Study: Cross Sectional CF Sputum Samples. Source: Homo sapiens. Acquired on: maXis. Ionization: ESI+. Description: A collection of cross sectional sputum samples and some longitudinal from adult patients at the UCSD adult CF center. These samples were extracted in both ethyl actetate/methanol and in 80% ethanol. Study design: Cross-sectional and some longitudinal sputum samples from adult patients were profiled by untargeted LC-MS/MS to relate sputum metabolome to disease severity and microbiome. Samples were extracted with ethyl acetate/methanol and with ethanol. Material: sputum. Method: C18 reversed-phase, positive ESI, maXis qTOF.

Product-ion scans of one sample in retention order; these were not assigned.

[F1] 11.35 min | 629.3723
strong (>30%): 629.376
medium (5-30%): 216.924 558.491 496.272 296.900 368.783 162.999 495.271 78.030 135.002 221.138 253.277 389.898 158.963

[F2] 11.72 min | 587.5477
strong (>30%): 587.549 449.240
medium (5-30%): 226.954 216.918 122.983 459.319 217.075 280.949 135.005 321.337 247.039 209.112 218.923 370.874

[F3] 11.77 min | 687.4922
strong (>30%): 687.496
medium (5-30%): 685.531 684.534 234.090 643.514 177.119 555.662 85.103 574.464 303.139 618.987 295.227 271.258 287.245

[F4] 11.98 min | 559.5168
strong (>30%): 559.512
medium (5-30%): 216.924 158.965 255.061 177.069 135.002 166.089 163.113 212.043 115.074 226.951 132.984 204.990 305.261

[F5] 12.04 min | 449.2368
strong (>30%): 449.237 176.062 124.938
medium (5-30%): 439.156 447.287 170.961 213.966 206.904 162.010 90.971 180.973 247.038 138.904 269.061

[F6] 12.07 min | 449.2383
strong (>30%): 449.237
medium (5-30%): 228.266 213.962 235.952 363.184 250.063 436.531 134.011 138.905 176.062 124.943 321.151 242.848 315.187

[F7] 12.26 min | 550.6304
strong (>30%): 550.629 508.550
medium (5-30%): 183.160 106.069 90.980 298.279 146.022 295.122 311.314 463.238 164.842 184.186 270.280 220.947

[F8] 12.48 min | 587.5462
strong (>30%): 587.545 449.240
medium (5-30%): 158.965 176.065 135.003 450.254 205.061 119.984 423.003 190.021 189.878 465.237 435.150 148.929

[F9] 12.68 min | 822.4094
strong (>30%): 685.432
medium (5-30%): 686.438 162.104 302.001 163.087 164.113 162.048 527.270 685.518 165.109 158.099 206.895 549.636 164.081

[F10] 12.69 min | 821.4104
strong (>30%): 685.436 686.437 687.442
medium (5-30%): 161.080 686.550 155.097 162.101 161.111 232.893 163.093 394.266 535.317 159.099 686.527

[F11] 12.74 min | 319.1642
strong (>30%): 319.164
medium (5-30%): 213.114 214.117 238.097 232.159 231.167 235.101 200.118 261.116 219.070 237.104 262.119 264.151 236.102

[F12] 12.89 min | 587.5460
strong (>30%): 587.547 216.918 449.238 226.949
medium (5-30%): 90.975 191.011 200.861 272.194 147.013 129.064 223.949 266.982 481.201 232.978

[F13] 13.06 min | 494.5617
strong (>30%): 494.565 492.549 226.954
medium (5-30%): 90.978 184.889 162.053 255.935 176.071 216.916 337.094 107.969 191.184 230.974 233.021

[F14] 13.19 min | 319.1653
strong (>30%): 319.165 213.112 237.113
medium (5-30%): 238.110 287.114 180.100 278.140 212.031 150.995 237.148 214.089 115.098 236.105 223.094

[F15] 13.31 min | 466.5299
strong (>30%): 466.535
medium (5-30%): 221.165 366.761 172.992 184.083 464.143 107.083 225.105 242.278 171.003 77.101 243.269 330.795 399.784

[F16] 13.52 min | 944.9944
strong (>30%): 944.999 141.065 288.942 86.099 173.130 215.134 120.092 816.371 699.013 231.098 90.975 779.563 810.554 706.592
